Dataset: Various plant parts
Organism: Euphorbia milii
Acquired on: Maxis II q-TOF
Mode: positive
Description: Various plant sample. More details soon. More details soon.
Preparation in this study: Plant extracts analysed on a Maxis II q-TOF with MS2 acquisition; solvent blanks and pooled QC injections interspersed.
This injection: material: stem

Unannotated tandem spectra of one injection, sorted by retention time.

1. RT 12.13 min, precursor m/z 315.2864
<peaks>
91.0399 (100.0%)
73.0314 (60.5%)
71.0884 (24.9%)
203.1602 (20.0%)
73.0469 (8.7%)
114.1380 (8.2%)
113.1314 (7.7%)
149.0692 (6.2%)
185.1519 (4.2%)
137.0923 (3.2%)
133.0862 (3.1%)
195.0134 (3.1%)
206.1212 (3.0%)
257.1231 (3.0%)
</peaks>

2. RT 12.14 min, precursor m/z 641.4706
<peaks>
280.1532 (100.0%)
281.1570 (15.9%)
452.2997 (14.8%)
262.1418 (12.6%)
234.1476 (12.5%)
340.1731 (8.7%)
320.1464 (7.0%)
298.1638 (5.7%)
392.2767 (5.6%)
283.1160 (3.9%)
322.1620 (3.8%)
453.3049 (3.8%)
207.1387 (3.3%)
278.1412 (3.2%)
</peaks>

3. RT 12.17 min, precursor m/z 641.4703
<peaks>
280.1533 (100.0%)
320.1485 (19.9%)
452.2988 (16.8%)
223.0956 (14.0%)
281.1562 (12.4%)
262.1421 (12.2%)
234.1473 (11.6%)
340.1732 (10.8%)
321.1504 (6.5%)
453.3028 (5.9%)
392.2762 (5.8%)
283.1172 (5.1%)
376.2092 (4.3%)
322.1626 (4.0%)
</peaks>

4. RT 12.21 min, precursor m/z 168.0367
<peaks>
151.0125 (100.0%)
125.0859 (48.3%)
168.0364 (28.7%)
152.0162 (12.0%)
124.0755 (11.6%)
107.0503 (11.2%)
133.0840 (9.6%)
150.0997 (8.8%)
84.0645 (8.5%)
109.0732 (8.3%)
127.0877 (7.9%)
152.0764 (7.9%)
122.1110 (7.7%)
150.9386 (7.7%)
</peaks>

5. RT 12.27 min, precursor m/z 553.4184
<peaks>
276.1208 (100.0%)
234.1113 (89.1%)
350.1944 (87.5%)
294.1325 (54.4%)
406.2576 (42.8%)
252.1212 (40.1%)
204.1367 (24.6%)
351.1981 (20.3%)
277.1257 (15.2%)
235.1144 (13.0%)
407.2616 (12.8%)
364.2469 (8.8%)
462.3186 (8.2%)
536.3909 (8.0%)
</peaks>

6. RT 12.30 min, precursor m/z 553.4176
<peaks>
234.1109 (100.0%)
276.1212 (48.1%)
252.1200 (41.0%)
294.1305 (40.0%)
350.1966 (39.9%)
406.2583 (22.5%)
204.1357 (14.9%)
364.2453 (12.1%)
235.1133 (11.2%)
253.1247 (6.9%)
277.1266 (6.6%)
295.1380 (5.9%)
351.1992 (5.8%)
407.2631 (5.3%)
</peaks>

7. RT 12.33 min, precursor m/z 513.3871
<peaks>
171.0662 (100.0%)
452.3806 (70.3%)
451.3746 (64.3%)
513.3878 (59.8%)
453.3885 (24.2%)
153.0534 (23.7%)
89.0627 (16.5%)
283.1751 (13.9%)
107.0749 (12.4%)
189.0716 (12.0%)
291.7185 (11.0%)
314.1800 (11.0%)
511.2737 (11.0%)
367.2486 (10.8%)
</peaks>

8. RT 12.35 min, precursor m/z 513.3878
<peaks>
171.0633 (100.0%)
451.3703 (99.6%)
452.3762 (45.4%)
513.3934 (39.3%)
283.1897 (21.1%)
293.1655 (12.8%)
219.1759 (11.8%)
294.1866 (11.6%)
255.1231 (11.5%)
153.0534 (8.7%)
395.3374 (8.4%)
207.1698 (7.7%)
226.9538 (7.7%)
452.4577 (7.7%)
</peaks>

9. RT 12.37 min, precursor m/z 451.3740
<peaks>
451.3735 (100.0%)
391.2823 (12.2%)
392.2834 (1.4%)
393.2996 (1.4%)
449.3239 (0.9%)
391.3488 (0.8%)
251.0456 (0.8%)
449.2564 (0.7%)
433.3555 (0.6%)
195.1231 (0.6%)
239.1490 (0.6%)
279.1985 (0.6%)
382.3219 (0.5%)
</peaks>

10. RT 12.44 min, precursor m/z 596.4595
<peaks>
254.1354 (100.0%)
168.0352 (32.4%)
498.3401 (31.2%)
153.0545 (24.0%)
279.1230 (23.7%)
236.1257 (23.2%)
153.0314 (22.5%)
163.1174 (22.4%)
271.2617 (16.8%)
255.1358 (14.8%)
412.0611 (13.8%)
135.1141 (13.4%)
336.1938 (11.8%)
258.2844 (11.6%)
</peaks>

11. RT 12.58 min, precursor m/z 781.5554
<peaks>
413.2647 (100.0%)
391.2805 (94.1%)
414.2676 (28.1%)
392.2831 (24.5%)
415.2706 (3.4%)
393.2865 (2.7%)
431.2758 (1.0%)
</peaks>

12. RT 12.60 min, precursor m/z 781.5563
<peaks>
413.2650 (100.0%)
391.2808 (99.5%)
392.2840 (25.2%)
414.2685 (24.9%)
393.2799 (3.2%)
415.2710 (2.8%)
391.3545 (2.5%)
413.3424 (1.8%)
413.1930 (1.1%)
781.5574 (1.0%)
</peaks>

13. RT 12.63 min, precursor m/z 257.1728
<peaks>
127.0396 (100.0%)
99.0459 (43.6%)
145.0479 (14.1%)
128.0414 (7.4%)
81.0353 (6.9%)
71.0937 (4.7%)
124.8652 (2.7%)
234.0279 (2.6%)
234.0060 (2.6%)
217.0029 (2.3%)
153.1319 (2.1%)
168.0842 (2.1%)
113.1333 (1.9%)
240.1857 (1.9%)
</peaks>

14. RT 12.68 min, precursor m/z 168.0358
<peaks>
151.0100 (100.0%)
168.0365 (58.6%)
150.0610 (33.7%)
151.0821 (22.6%)
151.1029 (14.8%)
136.0839 (10.0%)
150.1091 (10.0%)
152.0785 (9.6%)
126.0654 (8.9%)
100.1160 (8.7%)
110.0572 (8.0%)
127.1300 (8.0%)
122.0230 (7.7%)
123.0770 (7.7%)
</peaks>

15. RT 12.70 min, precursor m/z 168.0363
<peaks>
151.0095 (100.0%)
168.0362 (67.0%)
125.0879 (51.4%)
82.0266 (18.7%)
124.0917 (16.4%)
152.0188 (15.9%)
108.9982 (14.7%)
109.0714 (12.7%)
110.0990 (11.4%)
89.0627 (10.7%)
151.0655 (10.5%)
108.0066 (9.4%)
126.0879 (8.9%)
152.0713 (8.6%)
</peaks>

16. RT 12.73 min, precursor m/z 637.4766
<peaks>
335.1966 (100.0%)
423.2851 (73.0%)
637.4788 (68.4%)
317.1862 (49.2%)
363.2635 (41.9%)
577.4556 (35.9%)
336.2012 (25.6%)
465.3316 (21.4%)
381.2743 (20.8%)
553.4225 (19.0%)
525.3500 (18.4%)
447.3205 (15.9%)
424.2844 (15.2%)
353.2062 (14.6%)
</peaks>

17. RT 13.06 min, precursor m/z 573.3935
<peaks>
573.3962 (100.0%)
266.1366 (9.6%)
225.0738 (8.0%)
168.0377 (6.0%)
248.1278 (5.8%)
271.1134 (5.4%)
253.1073 (4.3%)
460.2690 (4.3%)
512.3732 (4.1%)
202.1222 (3.3%)
383.2412 (2.8%)
267.0842 (2.4%)
235.1022 (2.2%)
495.3689 (2.1%)
</peaks>

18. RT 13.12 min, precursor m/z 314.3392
<peaks>
168.0346 (100.0%)
247.2396 (79.6%)
265.2509 (73.3%)
135.1166 (72.9%)
191.0943 (56.6%)
314.3436 (53.0%)
125.0957 (49.3%)
255.1409 (46.6%)
265.2829 (43.0%)
91.0547 (40.3%)
95.0504 (40.3%)
185.1520 (39.8%)
91.0414 (39.4%)
83.0849 (34.4%)
</peaks>

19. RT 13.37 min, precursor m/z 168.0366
<peaks>
151.0102 (100.0%)
150.0650 (32.4%)
124.0864 (31.7%)
168.0337 (21.5%)
123.0782 (18.5%)
125.0819 (15.7%)
126.0814 (15.6%)
82.0679 (11.9%)
151.1118 (8.7%)
108.0458 (8.6%)
111.0395 (8.3%)
127.0494 (7.3%)
107.0830 (7.1%)
93.0667 (6.8%)
</peaks>

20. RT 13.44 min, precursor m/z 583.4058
<peaks>
523.3741 (100.0%)
524.3797 (39.6%)
83.0230 (30.3%)
505.3638 (7.9%)
525.3871 (5.5%)
523.4577 (2.4%)
506.3764 (2.4%)
465.3326 (2.0%)
463.3523 (1.6%)
445.3544 (1.6%)
295.1662 (1.4%)
177.1631 (1.3%)
262.1431 (1.3%)
581.3255 (1.1%)
</peaks>

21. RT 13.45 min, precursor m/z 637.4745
<peaks>
577.4572 (100.0%)
423.2838 (37.6%)
578.4573 (32.2%)
465.3311 (25.0%)
637.4767 (23.5%)
223.1443 (17.2%)
335.1925 (12.2%)
353.2054 (11.7%)
363.2599 (9.1%)
381.2701 (8.5%)
269.1432 (8.3%)
579.4648 (7.7%)
424.2881 (5.9%)
466.3293 (5.1%)
</peaks>

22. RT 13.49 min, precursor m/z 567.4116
<peaks>
507.3798 (100.0%)
508.3832 (31.7%)
83.0235 (31.2%)
509.3923 (8.2%)
168.0381 (1.5%)
248.1251 (1.5%)
266.1317 (1.1%)
378.2556 (1.0%)
</peaks>

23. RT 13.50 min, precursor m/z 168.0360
<peaks>
151.0109 (100.0%)
168.0358 (40.8%)
109.0388 (14.6%)
150.0667 (14.2%)
109.0732 (13.4%)
152.0128 (12.0%)
151.0912 (10.7%)
126.0809 (10.6%)
108.0273 (8.4%)
109.0068 (7.7%)
125.9072 (6.9%)
151.9635 (6.7%)
127.0899 (6.5%)
142.1183 (6.0%)
</peaks>

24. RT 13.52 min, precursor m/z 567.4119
<peaks>
507.3807 (100.0%)
508.3827 (30.5%)
83.0236 (27.5%)
509.3847 (5.9%)
80.9494 (2.3%)
508.4614 (2.2%)
447.3547 (1.4%)
248.1270 (1.4%)
565.3360 (1.2%)
175.1322 (1.0%)
266.1392 (1.0%)
248.1181 (1.0%)
</peaks>

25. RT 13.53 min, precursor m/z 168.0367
<peaks>
151.0103 (100.0%)
168.0374 (51.3%)
109.0007 (39.7%)
125.0914 (35.4%)
150.0713 (21.4%)
122.0676 (19.1%)
85.0423 (13.0%)
139.0942 (12.8%)
79.0530 (12.4%)
135.0472 (11.7%)
165.0700 (11.5%)
151.0851 (10.6%)
128.0170 (10.4%)
107.0852 (9.7%)
</peaks>

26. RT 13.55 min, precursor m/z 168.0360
<peaks>
151.0119 (100.0%)
168.0376 (43.3%)
125.0895 (33.0%)
150.0651 (25.9%)
124.0850 (14.9%)
125.0188 (9.1%)
137.8264 (8.2%)
152.0120 (7.2%)
89.0609 (6.8%)
127.0518 (6.7%)
77.0407 (6.3%)
109.0752 (4.8%)
133.0885 (4.7%)
150.1288 (2.2%)
</peaks>

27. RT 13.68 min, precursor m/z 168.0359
<peaks>
151.0117 (100.0%)
125.0830 (25.1%)
168.0355 (14.3%)
151.0968 (13.5%)
126.0759 (12.3%)
141.0665 (9.7%)
124.0987 (9.2%)
151.0583 (6.0%)
149.0592 (5.7%)
150.1021 (5.3%)
107.0832 (4.9%)
126.0545 (4.4%)
152.0175 (4.4%)
153.1987 (4.4%)
</peaks>

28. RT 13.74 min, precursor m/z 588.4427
<peaks>
213.0746 (100.0%)
269.1371 (63.3%)
399.2736 (40.3%)
253.0705 (17.7%)
214.0774 (13.0%)
400.2754 (12.1%)
309.1312 (10.9%)
270.1417 (8.7%)
139.0755 (7.6%)
287.1470 (6.9%)
325.2000 (5.7%)
185.0803 (5.6%)
439.2688 (5.5%)
167.0700 (5.4%)
</peaks>

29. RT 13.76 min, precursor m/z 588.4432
<peaks>
213.0749 (100.0%)
269.1372 (46.8%)
253.0692 (31.5%)
399.2733 (30.1%)
309.1321 (15.4%)
400.2765 (8.9%)
214.0777 (8.4%)
181.0483 (8.3%)
270.1402 (7.6%)
254.0739 (6.8%)
383.2045 (6.7%)
168.0374 (6.4%)
167.0701 (6.3%)
229.0695 (5.8%)
</peaks>

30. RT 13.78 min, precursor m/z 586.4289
<peaks>
253.0698 (100.0%)
309.1327 (66.4%)
213.0746 (37.3%)
383.2071 (35.7%)
285.1315 (27.0%)
439.2683 (25.1%)
397.2583 (22.6%)
229.0696 (21.9%)
168.0369 (21.3%)
181.0483 (21.1%)
269.1368 (16.9%)
399.2742 (16.1%)
211.0590 (14.4%)
209.0803 (14.4%)
</peaks>

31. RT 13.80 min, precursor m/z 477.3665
<peaks>
195.0652 (100.0%)
419.3165 (68.4%)
177.0541 (61.6%)
415.3176 (17.8%)
416.3247 (14.3%)
196.0676 (12.5%)
420.3150 (8.8%)
440.3973 (7.9%)
145.0240 (7.0%)
178.0533 (6.7%)
398.3551 (6.5%)
179.0793 (4.6%)
459.2848 (4.1%)
164.1481 (3.9%)
</peaks>

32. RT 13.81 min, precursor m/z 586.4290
<peaks>
253.0696 (100.0%)
309.1313 (75.4%)
285.1320 (49.5%)
213.0745 (47.3%)
383.2068 (39.0%)
439.2691 (26.9%)
181.0489 (22.3%)
168.0374 (22.0%)
211.0595 (19.9%)
193.0490 (16.2%)
229.0690 (15.7%)
254.0730 (13.1%)
397.2560 (12.9%)
267.1221 (11.7%)
</peaks>

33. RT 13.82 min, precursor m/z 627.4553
<peaks>
295.1162 (100.0%)
369.1835 (56.7%)
409.3820 (55.5%)
602.3330 (39.0%)
211.0409 (33.2%)
152.0069 (27.1%)
277.1086 (25.9%)
191.1784 (22.9%)
313.1227 (19.4%)
367.1826 (19.0%)
296.1188 (16.0%)
249.1117 (13.3%)
99.0832 (12.3%)
481.3034 (12.0%)
</peaks>

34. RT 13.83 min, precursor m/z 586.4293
<peaks>
213.0745 (100.0%)
285.1320 (67.5%)
253.0693 (67.3%)
309.1329 (46.3%)
211.0590 (27.2%)
383.2059 (26.8%)
399.2743 (20.5%)
269.1358 (18.6%)
181.0484 (15.7%)
193.0485 (15.0%)
455.3358 (12.5%)
267.1218 (12.1%)
439.2688 (11.9%)
168.0374 (11.6%)
</peaks>

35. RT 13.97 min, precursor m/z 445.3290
<peaks>
195.0642 (100.0%)
177.0537 (97.3%)
445.3295 (16.3%)
178.0567 (11.9%)
196.0670 (11.3%)
165.0898 (6.1%)
145.0282 (4.5%)
166.0936 (3.4%)
97.1025 (3.1%)
111.1172 (2.0%)
83.0873 (1.9%)
137.0596 (1.9%)
179.0635 (1.4%)
125.1327 (1.3%)
</peaks>

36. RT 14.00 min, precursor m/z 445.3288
<peaks>
177.0535 (100.0%)
195.0642 (96.5%)
445.3297 (21.3%)
196.0673 (11.0%)
178.0565 (9.7%)
145.0279 (4.6%)
97.1016 (4.1%)
137.0584 (2.6%)
109.1012 (2.5%)
149.1330 (2.2%)
137.1336 (2.2%)
427.3886 (2.1%)
177.1628 (2.1%)
123.1141 (2.0%)
</peaks>

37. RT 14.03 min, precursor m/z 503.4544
<peaks>
441.2977 (100.0%)
442.3004 (55.8%)
195.0659 (31.3%)
445.3201 (19.5%)
177.0495 (12.1%)
443.3061 (11.4%)
425.3773 (10.1%)
125.0971 (9.3%)
407.3658 (9.0%)
123.1192 (7.2%)
424.3615 (6.8%)
441.3746 (6.8%)
293.2037 (6.4%)
442.3535 (6.4%)
</peaks>

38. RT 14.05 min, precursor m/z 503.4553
<peaks>
441.2967 (100.0%)
442.2986 (43.7%)
445.3328 (26.7%)
195.0625 (22.1%)
177.0523 (21.6%)
211.0933 (18.4%)
243.1192 (16.2%)
407.3639 (13.5%)
125.0966 (13.2%)
168.0362 (12.8%)
489.4146 (12.7%)
293.2049 (11.7%)
107.0850 (10.5%)
427.3593 (10.5%)
</peaks>

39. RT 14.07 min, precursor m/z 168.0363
<peaks>
151.0092 (100.0%)
168.0338 (28.1%)
151.0959 (17.5%)
125.0883 (10.6%)
126.0879 (6.2%)
107.0728 (5.7%)
109.0026 (5.5%)
133.0862 (5.5%)
149.0833 (5.4%)
109.0711 (5.3%)
150.1182 (5.1%)
124.0848 (4.8%)
111.0543 (4.8%)
150.0874 (4.8%)
</peaks>

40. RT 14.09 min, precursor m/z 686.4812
<peaks>
325.1630 (100.0%)
251.0895 (43.5%)
269.0994 (24.9%)
326.1652 (20.9%)
497.3081 (19.0%)
437.2847 (12.2%)
307.1529 (9.0%)
367.1721 (7.2%)
233.0800 (7.2%)
205.0847 (7.1%)
308.1505 (6.6%)
252.0939 (5.5%)
609.4311 (5.3%)
385.1890 (5.1%)
</peaks>

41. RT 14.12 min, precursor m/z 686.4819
<peaks>
325.1635 (100.0%)
251.0901 (84.2%)
269.1008 (31.2%)
326.1657 (18.8%)
252.0921 (14.3%)
497.3094 (14.3%)
437.2895 (14.0%)
233.0792 (8.7%)
385.1835 (7.3%)
311.1112 (7.3%)
205.0849 (6.8%)
381.2257 (6.7%)
307.1537 (6.3%)
609.4365 (6.2%)
</peaks>

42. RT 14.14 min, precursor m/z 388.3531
<peaks>
388.3520 (100.0%)
149.0220 (11.5%)
133.0878 (6.9%)
89.0627 (4.0%)
145.0508 (3.3%)
128.0434 (3.0%)
127.0406 (2.3%)
129.0599 (1.7%)
92.0590 (1.5%)
369.3276 (1.5%)
149.0543 (1.4%)
167.0345 (1.4%)
295.9509 (1.3%)
113.1357 (1.3%)
</peaks>

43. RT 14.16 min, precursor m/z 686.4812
<peaks>
251.0907 (100.0%)
325.1634 (73.5%)
269.1005 (49.2%)
437.2888 (17.2%)
497.3106 (16.4%)
381.2232 (16.1%)
326.1680 (14.8%)
252.0936 (12.5%)
205.0849 (11.8%)
308.1467 (9.2%)
311.1128 (8.8%)
385.1866 (8.1%)
270.1046 (7.3%)
233.0778 (6.8%)
</peaks>

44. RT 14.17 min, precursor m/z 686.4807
<peaks>
251.0907 (100.0%)
325.1642 (76.1%)
269.1013 (55.8%)
381.2265 (20.4%)
437.2888 (20.3%)
497.3104 (19.8%)
252.0933 (14.8%)
385.1847 (14.3%)
326.1674 (13.7%)
308.1482 (11.3%)
367.1747 (11.3%)
205.0852 (11.1%)
270.1046 (10.0%)
609.4352 (8.0%)
</peaks>

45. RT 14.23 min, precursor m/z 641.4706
<peaks>
168.0374 (100.0%)
307.1164 (65.8%)
225.0733 (59.5%)
281.1375 (28.6%)
580.4363 (23.0%)
151.0150 (20.9%)
280.1497 (20.7%)
423.3673 (20.7%)
452.2990 (20.3%)
114.0595 (19.6%)
381.2090 (19.4%)
363.1752 (19.1%)
323.1813 (17.8%)
134.0651 (17.6%)
</peaks>

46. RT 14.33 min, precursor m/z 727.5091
<peaks>
297.0937 (100.0%)
279.0851 (80.2%)
727.5101 (35.9%)
409.2191 (20.5%)
725.5496 (10.5%)
269.0941 (8.3%)
410.2220 (8.3%)
298.0972 (7.6%)
235.0920 (7.5%)
581.3668 (7.3%)
725.6007 (6.9%)
184.0715 (6.0%)
539.3478 (5.3%)
205.0847 (5.1%)
</peaks>

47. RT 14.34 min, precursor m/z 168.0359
<peaks>
151.0089 (100.0%)
168.0360 (40.2%)
151.0887 (37.6%)
125.0833 (36.6%)
150.0508 (22.6%)
124.0843 (15.9%)
126.0856 (13.3%)
140.0664 (11.0%)
152.0149 (9.5%)
109.0620 (9.3%)
150.0824 (9.2%)
82.0248 (8.6%)
127.0696 (8.2%)
83.0885 (5.6%)
</peaks>

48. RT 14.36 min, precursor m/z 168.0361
<peaks>
151.0113 (100.0%)
168.0363 (75.2%)
125.0849 (28.8%)
126.0752 (14.6%)
124.0833 (12.7%)
150.0653 (11.3%)
126.0922 (8.2%)
109.0731 (8.1%)
152.0148 (8.0%)
139.0847 (7.1%)
122.1064 (6.7%)
151.0385 (6.1%)
152.0810 (6.0%)
110.0614 (5.5%)
</peaks>

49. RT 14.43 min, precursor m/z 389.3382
<peaks>
165.0906 (100.0%)
149.0221 (76.3%)
119.0856 (71.4%)
147.0791 (36.1%)
149.0955 (19.8%)
167.0341 (18.1%)
389.3429 (17.8%)
167.1039 (12.6%)
279.1563 (11.7%)
137.0948 (10.0%)
166.0971 (9.9%)
121.1035 (8.4%)
148.0820 (7.8%)
123.0429 (6.6%)
</peaks>

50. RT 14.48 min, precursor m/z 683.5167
<peaks>
308.1482 (100.0%)
364.2115 (24.0%)
494.3481 (21.9%)
382.2210 (21.4%)
309.1502 (14.7%)
251.0894 (9.9%)
326.1573 (8.4%)
495.3509 (6.3%)
290.1376 (5.5%)
306.1339 (5.3%)
383.2237 (5.3%)
365.2132 (5.0%)
325.1629 (4.9%)
262.1441 (4.0%)
</peaks>

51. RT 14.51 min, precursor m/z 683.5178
<peaks>
308.1481 (100.0%)
364.2110 (25.5%)
382.2203 (23.2%)
494.3465 (22.1%)
309.1507 (17.3%)
495.3502 (7.4%)
326.1583 (7.3%)
290.1372 (6.8%)
365.2127 (6.0%)
383.2231 (5.6%)
306.1325 (5.5%)
251.0903 (4.3%)
262.1419 (3.1%)
420.2721 (3.0%)
</peaks>

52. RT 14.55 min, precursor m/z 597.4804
<peaks>
264.1218 (100.0%)
282.1325 (39.0%)
338.1942 (37.7%)
225.0737 (31.5%)
265.1247 (14.7%)
262.1057 (13.5%)
281.1359 (12.5%)
192.1364 (10.7%)
411.2725 (8.7%)
299.1473 (7.5%)
339.1970 (7.0%)
207.0647 (6.5%)
336.1789 (6.1%)
283.1357 (5.8%)
</peaks>

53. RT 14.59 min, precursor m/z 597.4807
<peaks>
264.1217 (100.0%)
338.1941 (39.4%)
225.0743 (36.8%)
282.1310 (29.6%)
265.1258 (15.6%)
262.1066 (14.3%)
281.1355 (11.3%)
192.1369 (9.0%)
337.1978 (9.0%)
207.0632 (8.0%)
339.1985 (7.6%)
411.2711 (7.6%)
280.1161 (7.1%)
523.3949 (6.7%)
</peaks>

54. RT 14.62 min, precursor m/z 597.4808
<peaks>
264.1217 (100.0%)
282.1318 (44.4%)
338.1943 (29.8%)
262.1061 (24.6%)
265.1248 (17.8%)
280.1161 (13.5%)
336.1785 (10.7%)
192.1371 (9.0%)
225.0735 (7.9%)
283.1347 (7.1%)
394.2564 (5.9%)
339.1981 (5.8%)
337.1931 (5.6%)
263.1081 (5.3%)
</peaks>

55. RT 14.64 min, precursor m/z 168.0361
<peaks>
151.0092 (100.0%)
168.0354 (69.5%)
125.0895 (54.8%)
109.0811 (32.1%)
151.0899 (31.9%)
124.0857 (21.9%)
150.0695 (21.7%)
98.9600 (14.0%)
126.0567 (14.0%)
126.0790 (11.7%)
96.0882 (11.5%)
126.1303 (11.5%)
152.0984 (11.5%)
82.0248 (10.6%)
</peaks>

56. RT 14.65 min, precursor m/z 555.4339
<peaks>
397.3506 (100.0%)
372.0939 (98.8%)
373.1017 (91.2%)
355.0661 (89.7%)
371.0961 (85.7%)
223.0608 (76.6%)
357.0694 (69.0%)
493.3930 (58.5%)
555.4272 (56.7%)
224.0617 (48.2%)
239.0969 (47.1%)
511.3877 (46.5%)
553.4205 (42.1%)
498.3927 (38.6%)
</peaks>

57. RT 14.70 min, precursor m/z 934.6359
<peaks>
934.6403 (100.0%)
749.4268 (90.4%)
693.3641 (60.7%)
527.3009 (50.7%)
750.4297 (41.7%)
637.3026 (37.5%)
805.4882 (27.2%)
471.2375 (23.7%)
694.3675 (23.1%)
259.1679 (22.1%)
731.4169 (16.5%)
581.2383 (16.4%)
415.1752 (16.0%)
528.3038 (15.1%)
</peaks>

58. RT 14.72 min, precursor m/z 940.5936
<peaks>
940.5983 (100.0%)
937.6475 (21.4%)
752.4357 (15.8%)
938.6517 (12.4%)
696.3747 (11.7%)
751.4323 (8.3%)
529.3035 (8.2%)
695.3726 (7.7%)
639.3117 (7.1%)
530.3074 (5.8%)
753.4438 (5.6%)
473.2407 (5.2%)
808.4918 (4.8%)
640.3082 (4.6%)
</peaks>

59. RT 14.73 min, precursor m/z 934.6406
<peaks>
749.4293 (100.0%)
934.6439 (72.9%)
693.3660 (61.8%)
527.3021 (35.5%)
750.4308 (35.2%)
637.3027 (28.5%)
805.4896 (22.7%)
694.3678 (18.9%)
471.2380 (13.7%)
731.4166 (12.4%)
581.2394 (11.2%)
806.4920 (10.2%)
638.3057 (10.1%)
528.3043 (9.9%)
</peaks>

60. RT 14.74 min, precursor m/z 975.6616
<peaks>
975.6642 (100.0%)
205.1272 (2.0%)
459.1802 (1.8%)
219.1746 (1.6%)
749.4178 (1.4%)
471.2339 (1.1%)
775.4258 (1.1%)
693.3490 (0.9%)
719.3737 (0.9%)
637.2881 (0.7%)
694.3574 (0.6%)
662.2988 (0.6%)
528.3149 (0.5%)
</peaks>

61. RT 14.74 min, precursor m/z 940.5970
<peaks>
937.6476 (100.0%)
752.4336 (76.6%)
938.6550 (58.4%)
940.6006 (57.1%)
751.4310 (47.1%)
696.3736 (45.9%)
529.3057 (41.0%)
695.3708 (37.9%)
528.3063 (30.0%)
530.3092 (28.6%)
753.4358 (28.3%)
640.3099 (26.8%)
808.4948 (22.4%)
639.3066 (22.2%)
</peaks>

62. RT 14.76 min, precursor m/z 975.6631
<peaks>
975.6660 (100.0%)
205.1256 (2.2%)
719.3547 (1.1%)
693.3795 (0.8%)
571.3116 (0.7%)
527.2966 (0.6%)
775.4147 (0.6%)
553.2970 (0.6%)
749.4335 (0.5%)
663.2996 (0.5%)
718.3616 (0.5%)
693.3909 (0.5%)
</peaks>

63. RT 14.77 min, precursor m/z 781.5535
<peaks>
420.2371 (100.0%)
364.1752 (52.8%)
346.1629 (43.0%)
421.2385 (24.4%)
532.3619 (19.7%)
592.3826 (19.3%)
704.5102 (10.0%)
781.5552 (9.4%)
347.1660 (8.7%)
705.5266 (8.0%)
365.1764 (7.8%)
402.2275 (7.1%)
593.3842 (6.4%)
480.2605 (5.6%)
</peaks>

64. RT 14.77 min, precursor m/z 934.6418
<peaks>
749.4299 (100.0%)
693.3663 (64.7%)
934.6432 (61.8%)
527.3018 (37.5%)
750.4315 (31.3%)
637.3029 (30.9%)
805.4901 (20.2%)
694.3677 (18.1%)
471.2379 (13.2%)
731.4166 (12.3%)
581.2388 (10.3%)
638.3049 (9.5%)
528.3046 (9.3%)
415.1753 (9.2%)
</peaks>

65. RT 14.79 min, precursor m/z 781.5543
<peaks>
420.2365 (100.0%)
364.1746 (44.7%)
346.1641 (41.8%)
421.2409 (25.0%)
532.3616 (21.7%)
592.3823 (18.2%)
781.5577 (11.5%)
347.1665 (11.5%)
704.5059 (11.5%)
365.1791 (8.4%)
480.2570 (8.1%)
593.3964 (6.0%)
533.3692 (5.4%)
705.5322 (5.3%)
</peaks>

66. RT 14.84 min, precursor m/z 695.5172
<peaks>
320.1482 (100.0%)
394.2203 (31.7%)
376.2109 (29.3%)
506.3455 (26.5%)
211.0427 (20.8%)
321.1516 (19.9%)
507.3518 (9.2%)
302.1377 (8.5%)
338.1592 (8.3%)
395.2261 (7.7%)
377.2151 (6.1%)
423.3960 (5.7%)
274.1421 (5.5%)
152.0052 (4.4%)
</peaks>

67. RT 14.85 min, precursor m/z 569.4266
<peaks>
83.0232 (100.0%)
509.3989 (77.7%)
510.3920 (27.9%)
103.0478 (9.1%)
409.3810 (6.5%)
80.9518 (5.1%)
82.9453 (5.1%)
527.4172 (4.6%)
535.3624 (4.6%)
507.3827 (4.4%)
449.3794 (4.1%)
566.5915 (3.4%)
553.4371 (3.3%)
203.1757 (3.0%)
</peaks>

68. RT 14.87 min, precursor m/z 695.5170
<peaks>
320.1483 (100.0%)
394.2212 (26.0%)
376.2107 (24.1%)
321.1510 (21.0%)
506.3461 (20.6%)
211.0425 (14.8%)
338.1580 (7.4%)
507.3512 (6.8%)
395.2251 (6.5%)
302.1368 (6.1%)
274.1431 (5.0%)
377.2130 (4.9%)
618.4715 (4.2%)
152.0061 (4.0%)
</peaks>

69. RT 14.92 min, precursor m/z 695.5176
<peaks>
320.1480 (100.0%)
506.3468 (27.9%)
394.2222 (27.0%)
376.2104 (26.2%)
321.1512 (18.9%)
507.3510 (8.6%)
338.1570 (8.3%)
395.2255 (5.9%)
302.1377 (5.8%)
377.2147 (5.2%)
618.4758 (4.6%)
274.1427 (4.2%)
256.1314 (4.0%)
292.1520 (3.4%)
</peaks>

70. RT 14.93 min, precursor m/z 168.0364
<peaks>
168.0402 (100.0%)
151.0111 (92.4%)
89.0618 (17.4%)
151.0867 (16.6%)
126.0726 (11.7%)
107.0235 (10.5%)
125.0899 (9.9%)
141.1319 (9.5%)
140.0877 (8.4%)
139.0919 (8.3%)
109.0068 (8.1%)
124.0826 (7.3%)
141.0917 (7.3%)
150.0655 (7.3%)
</peaks>

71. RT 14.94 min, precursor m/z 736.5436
<peaks>
736.5408 (100.0%)
734.4905 (69.9%)
348.1424 (65.1%)
320.1474 (22.1%)
733.4885 (14.1%)
366.1566 (9.8%)
349.1477 (9.6%)
460.2749 (9.0%)
409.3788 (8.9%)
376.2086 (8.2%)
327.1321 (7.8%)
175.1459 (7.7%)
181.0473 (7.5%)
423.4005 (6.7%)
</peaks>

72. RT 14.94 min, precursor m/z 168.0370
<peaks>
151.0095 (100.0%)
168.0383 (56.5%)
151.0985 (37.4%)
125.0933 (16.3%)
152.0992 (15.8%)
150.0801 (13.8%)
127.0794 (10.8%)
124.0915 (10.7%)
110.0782 (9.5%)
126.1013 (9.2%)
134.0833 (9.0%)
149.0178 (9.0%)
152.0444 (8.9%)
108.0418 (8.7%)
</peaks>

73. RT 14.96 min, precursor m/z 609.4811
<peaks>
276.1212 (100.0%)
350.1942 (65.3%)
204.1372 (40.6%)
294.1319 (35.8%)
277.1236 (18.7%)
351.1985 (13.2%)
295.1352 (8.7%)
174.1268 (7.4%)
121.0641 (6.3%)
250.1406 (5.9%)
202.1193 (5.5%)
205.1414 (4.5%)
248.1264 (4.4%)
462.3156 (3.8%)
</peaks>

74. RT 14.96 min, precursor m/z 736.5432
<peaks>
736.5440 (100.0%)
734.4963 (75.9%)
348.1446 (63.6%)
733.4789 (19.7%)
205.1949 (14.0%)
349.1444 (13.6%)
410.3796 (13.0%)
320.1463 (12.9%)
348.1839 (12.3%)
423.3865 (11.0%)
175.1254 (8.9%)
409.3746 (8.8%)
590.4049 (8.7%)
285.2362 (8.3%)
</peaks>

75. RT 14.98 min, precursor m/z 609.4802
<peaks>
276.1214 (100.0%)
350.1944 (53.8%)
294.1312 (38.9%)
204.1368 (35.3%)
277.1227 (15.6%)
351.1961 (11.9%)
295.1348 (6.5%)
174.1266 (6.0%)
205.1400 (4.7%)
202.1224 (4.5%)
248.1260 (4.2%)
462.3177 (4.1%)
121.0644 (3.6%)
177.1284 (3.4%)
</peaks>

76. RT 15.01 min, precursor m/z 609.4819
<peaks>
276.1215 (100.0%)
294.1317 (39.7%)
350.1949 (38.5%)
204.1372 (33.1%)
277.1253 (18.2%)
351.1977 (9.8%)
295.1360 (7.7%)
174.1264 (6.1%)
121.0658 (5.6%)
205.1405 (5.5%)
177.1264 (4.2%)
202.1214 (4.1%)
250.1423 (3.8%)
462.3198 (3.1%)
</peaks>

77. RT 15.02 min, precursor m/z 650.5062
<peaks>
168.0361 (100.0%)
648.6352 (86.2%)
648.4445 (30.2%)
650.5022 (18.7%)
409.3854 (16.9%)
167.0426 (15.7%)
350.1937 (14.8%)
276.1263 (12.9%)
191.1757 (9.8%)
151.0117 (8.1%)
411.4056 (7.8%)
166.0844 (7.6%)
507.3752 (6.9%)
648.3379 (6.7%)
</peaks>

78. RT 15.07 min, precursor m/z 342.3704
<peaks>
240.2300 (100.0%)
163.0732 (21.1%)
326.0165 (18.9%)
326.3210 (17.2%)
106.0836 (15.7%)
189.1637 (12.9%)
127.0874 (11.5%)
327.1900 (11.3%)
342.3679 (9.6%)
98.1074 (9.5%)
325.1554 (9.5%)
110.0634 (9.2%)
85.1045 (8.5%)
98.9638 (8.5%)
</peaks>

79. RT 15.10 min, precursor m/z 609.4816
<peaks>
276.1214 (100.0%)
294.1317 (45.0%)
350.1949 (35.8%)
204.1367 (32.6%)
277.1243 (16.8%)
295.1350 (10.5%)
351.1972 (7.8%)
205.1407 (5.6%)
174.1258 (5.3%)
121.0644 (4.9%)
250.1438 (4.5%)
406.2570 (4.0%)
202.1222 (3.9%)
177.1263 (3.3%)
</peaks>

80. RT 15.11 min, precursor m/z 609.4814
<peaks>
276.1213 (100.0%)
294.1311 (46.1%)
350.1934 (42.2%)
204.1369 (33.9%)
277.1252 (19.0%)
295.1340 (8.4%)
351.1942 (7.6%)
121.0647 (5.9%)
174.1263 (5.3%)
205.1394 (4.6%)
168.0373 (4.0%)
202.1232 (3.9%)
406.2564 (3.9%)
248.1263 (2.5%)
</peaks>

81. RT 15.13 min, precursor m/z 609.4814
<peaks>
276.1202 (100.0%)
294.1314 (52.7%)
350.1940 (47.3%)
204.1356 (34.3%)
277.1215 (19.3%)
168.0347 (10.2%)
351.1945 (9.8%)
295.1310 (8.0%)
406.2558 (5.7%)
174.1290 (5.6%)
177.1250 (4.6%)
205.1391 (4.1%)
121.0644 (3.5%)
250.1420 (3.3%)
</peaks>

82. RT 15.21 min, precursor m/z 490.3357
<peaks>
490.3368 (100.0%)
475.3989 (2.6%)
</peaks>

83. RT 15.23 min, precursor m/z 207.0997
<peaks>
165.1076 (100.0%)
104.0456 (14.3%)
190.0948 (9.3%)
149.0850 (7.8%)
147.0853 (6.5%)
105.0422 (6.3%)
113.0553 (6.1%)
137.1016 (6.1%)
138.0716 (5.6%)
150.0241 (5.5%)
160.0972 (5.5%)
108.0397 (5.3%)
109.0981 (5.1%)
121.1026 (4.6%)
</peaks>

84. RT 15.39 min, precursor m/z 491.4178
<peaks>
475.3973 (100.0%)
476.4022 (36.5%)
489.3382 (34.1%)
453.3680 (9.2%)
457.3899 (7.8%)
477.3950 (7.1%)
171.0144 (6.3%)
489.3909 (5.5%)
454.3717 (5.3%)
195.0659 (5.2%)
223.1170 (5.0%)
177.0567 (5.0%)
239.1127 (4.1%)
441.3682 (3.7%)
</peaks>

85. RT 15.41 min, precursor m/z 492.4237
<peaks>
475.3987 (100.0%)
476.3996 (43.4%)
477.4024 (12.1%)
490.3485 (6.3%)
457.3879 (6.2%)
475.2976 (6.0%)
490.3121 (5.7%)
239.1094 (3.4%)
171.0148 (3.3%)
474.4195 (2.6%)
223.1205 (2.5%)
458.3942 (2.4%)
476.3048 (1.8%)
155.0235 (1.7%)
</peaks>

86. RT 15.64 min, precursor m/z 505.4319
<peaks>
429.3711 (100.0%)
426.3809 (91.6%)
408.3696 (79.9%)
151.0760 (53.8%)
489.4162 (39.0%)
487.3758 (28.1%)
401.3806 (24.6%)
490.4175 (22.5%)
189.0924 (21.1%)
109.1025 (20.8%)
143.0849 (18.7%)
427.3818 (17.7%)
409.3739 (17.1%)
301.2216 (15.5%)
</peaks>

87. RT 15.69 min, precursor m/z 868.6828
<peaks>
706.6353 (100.0%)
707.6390 (49.2%)
688.6261 (14.1%)
868.6853 (10.9%)
708.6395 (9.0%)
175.1331 (7.6%)
117.0901 (7.4%)
689.6280 (5.7%)
233.1714 (3.1%)
706.7438 (2.5%)
425.3776 (2.4%)
99.0792 (1.9%)
291.2151 (1.9%)
690.6254 (1.7%)
</peaks>

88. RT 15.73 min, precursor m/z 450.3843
<peaks>
165.0910 (100.0%)
450.3782 (59.5%)
109.0650 (53.9%)
147.0793 (52.0%)
166.0932 (10.8%)
149.0223 (9.1%)
123.0436 (8.5%)
107.0864 (7.2%)
137.0958 (6.7%)
415.3610 (5.7%)
125.0585 (5.7%)
119.0842 (5.7%)
183.1011 (5.6%)
110.0691 (5.5%)
</peaks>

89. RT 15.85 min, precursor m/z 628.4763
<peaks>
241.0695 (100.0%)
239.0533 (77.0%)
297.1319 (75.6%)
295.1164 (40.0%)
313.1262 (36.7%)
371.2048 (32.3%)
369.1895 (31.1%)
315.1427 (29.2%)
221.0440 (21.5%)
169.0490 (15.8%)
223.0578 (14.0%)
195.0635 (13.6%)
425.2511 (13.3%)
149.0578 (12.9%)
</peaks>

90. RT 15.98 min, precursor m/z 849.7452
<peaks>
425.3778 (100.0%)
407.3662 (35.2%)
426.3810 (30.7%)
203.1783 (16.0%)
191.1782 (11.9%)
408.3702 (11.6%)
189.1627 (10.1%)
217.1936 (9.9%)
177.1626 (9.7%)
245.2252 (6.1%)
109.1016 (5.7%)
163.1481 (4.8%)
205.1936 (4.5%)
427.3829 (4.2%)
</peaks>

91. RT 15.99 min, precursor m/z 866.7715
<peaks>
425.3781 (100.0%)
426.3810 (28.3%)
407.3666 (18.9%)
442.4034 (13.1%)
203.1782 (7.1%)
245.2251 (6.2%)
408.3696 (5.9%)
189.1627 (5.8%)
177.1624 (4.8%)
443.4066 (4.6%)
427.3834 (3.6%)
109.1023 (3.2%)
191.1783 (2.9%)
163.1476 (2.5%)
</peaks>
